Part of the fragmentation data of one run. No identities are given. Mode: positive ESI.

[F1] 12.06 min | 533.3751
533.373 999
509.285 341
521.253 224
311.217 217
437.256 215
463.247 199
531.353 198
281.169 187
283.183 159
135.116 140
247.157 136
161.092 135
309.198 133
119.083 122
149.128 116
279.150 115
437.330 115
253.137 113
447.216 113
522.251 108
514.555 101
393.131 96
249.112 94
406.308 94
252.960 93
255.153 93
451.343 92
345.147 89
108.088 88
194.076 88
338.192 88
346.274 87
146.112 85
489.254 85
113.064 84
155.103 84

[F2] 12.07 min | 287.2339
287.233 999
159.113 328
285.215 328
157.098 325
119.083 261
135.115 245
135.080 238
171.114 227
201.162 221
185.134 196
217.157 194
203.138 183
145.101 176
131.085 174
201.050 167
148.080 156
183.112 156
225.158 154
238.881 154
187.106 150
161.131 143
117.073 141
232.181 141
133.100 138
269.223 136
149.130 132
156.092 132
142.962 130
246.115 129
177.800 127
153.121 123
124.116 120
125.090 120
199.025 120
151.108 118
161.096 118

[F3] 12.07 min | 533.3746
533.373 999
281.170 537
531.359 420
311.216 347
309.200 290
247.165 255
509.282 209
279.158 173
282.180 172
109.099 163
280.150 163
275.196 161
522.256 161
253.141 156
349.269 153
135.114 150
137.131 148
243.211 144
355.253 144
463.247 143
248.162 134
283.195 134
449.337 131
167.141 129
395.930 129
119.085 127
347.170 127
521.249 126
432.058 124
101.090 122
233.967 121
129.103 119
182.021 119
199.145 119
279.206 117
243.026 116

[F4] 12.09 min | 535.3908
509.287 999
533.375 906
311.215 634
247.165 608
510.284 535
142.028 433
437.265 378
309.199 338
125.059 265
283.181 265
397.381 254
281.171 236
463.242 219
521.249 214
147.114 212
149.130 212
436.260 212
508.241 203
449.230 201
282.172 183
271.832 181
448.219 181
141.096 179
357.291 172
522.253 172
98.967 168
139.106 168
305.301 168
450.228 166
159.076 164
217.192 161
233.214 159
377.335 159
408.861 157
435.239 157
181.108 155

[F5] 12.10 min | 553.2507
553.251 999
551.258 352
550.251 145
551.368 143
145.099 117
523.266 114
303.148 111
159.074 90
327.203 84
268.168 82
339.301 82
295.220 81
155.162 80
437.335 80
497.432 80
332.183 77
212.133 76
97.064 75
340.114 75
206.846 74
222.180 74
479.212 74
250.060 73
303.198 73
463.289 73
127.076 71
148.078 71
173.117 71
183.139 71
243.207 71
249.231 70
263.107 70
203.030 69
325.214 69
452.352 69
185.099 67

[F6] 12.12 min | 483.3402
483.339 999
465.328 149
336.254 88
332.159 74
467.342 72
481.310 71
335.989 70
109.099 66
238.068 65
143.085 64
113.058 62
271.927 62
300.124 61
149.092 60
481.352 60
325.970 58
195.963 58
346.008 58
369.324 57
181.027 56
101.056 55
175.113 55
201.151 55
284.036 55
285.187 55
291.970 55
333.039 55
160.980 54
187.019 54
213.020 54
256.953 54
326.219 54
139.995 53
171.109 53
179.101 53
197.137 53

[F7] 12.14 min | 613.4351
334.160 999
613.436 617
611.419 317
335.165 316
337.164 215
278.092 209
352.179 174
353.173 152
277.084 139
187.149 138
333.162 128
295.095 127
195.106 124
177.125 118
236.044 117
263.127 116
191.003 111
317.188 106
318.205 106
336.217 105
266.094 104
237.053 103
235.128 102
224.047 101
316.195 101
275.116 100
275.069 98
330.141 97
536.284 95
331.145 94
611.312 94
263.069 92
255.064 90
283.098 87
489.228 87
108.119 85

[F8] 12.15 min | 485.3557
485.355 999
483.336 160
119.084 27
465.328 27
163.147 24
482.298 22
467.347 22
432.278 20
307.012 19
482.349 18
335.251 18
162.025 18
366.285 18
255.213 17
171.083 17
133.104 16
229.056 16
241.154 16
483.485 16
246.921 16
209.117 16
226.937 16
322.696 16
163.006 15
420.323 15
145.098 15
194.123 15
205.009 15
261.208 15
391.324 15
464.862 15
219.097 15
293.208 15
337.743 15
475.325 15
247.233 15

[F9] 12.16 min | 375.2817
189.001 999
185.011 677
170.995 470
174.987 449
153.021 402
171.030 384
199.023 351
239.050 349
169.012 343
179.031 338
203.016 330
155.003 299
375.281 291
140.995 279
184.981 273
156.979 256
187.007 244
183.029 240
191.007 240
335.146 238
198.998 226
352.172 226
337.160 222
168.977 215
200.990 215
167.033 211
238.048 209
223.096 207
157.013 205
213.001 203
131.004 199
195.066 199
334.161 197
143.001 193
164.992 189
167.007 187

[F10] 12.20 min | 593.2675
593.269 999
533.260 218
534.253 104
293.200 98
591.457 96
213.162 89
345.170 88
109.100 86
535.265 71
313.274 68
449.234 67
241.198 65
576.406 65
591.227 65
220.081 64
375.315 64
239.165 60
490.267 60
576.526 58
97.105 56
442.847 56
500.762 56
305.251 55
316.180 55
317.249 55
341.239 55
135.082 54
141.046 54
363.298 54
491.949 54
169.100 53
394.188 53
279.233 52
138.053 51
292.150 51
303.099 51

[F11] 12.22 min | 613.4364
334.159 999
335.160 640
613.439 346
163.108 287
611.416 252
266.089 217
353.176 191
269.107 187
316.197 187
289.172 175
147.997 170
579.448 170
597.379 165
334.207 163
332.137 156
267.087 154
279.228 150
295.091 149
205.117 135
215.033 135
336.220 131
221.142 130
321.232 128
131.094 126
349.164 126
187.144 124
222.024 124
276.076 124
425.346 124
499.330 124
110.073 122
271.200 122
580.350 122
174.968 119
175.113 119
283.099 119

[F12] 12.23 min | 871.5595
871.563 999
593.273 709
592.258 473
594.272 455
533.246 410
534.245 138
425.124 117
599.496 116
205.903 110
374.137 107
379.353 105
175.149 100
859.154 100
247.173 98
245.227 95
415.843 95
656.012 95
164.007 93
443.905 93
593.757 93
252.151 92
330.096 92
205.042 91
339.399 91
389.207 89
595.270 88
485.363 87
492.513 87
594.395 87
184.075 85
375.064 85
409.214 85
457.327 85
575.501 85
702.443 85
421.244 84

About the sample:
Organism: Homo sapiens
Acquired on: maXis
Study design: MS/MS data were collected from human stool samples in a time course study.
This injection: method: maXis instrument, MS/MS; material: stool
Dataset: Human Stool Study from Human Stool
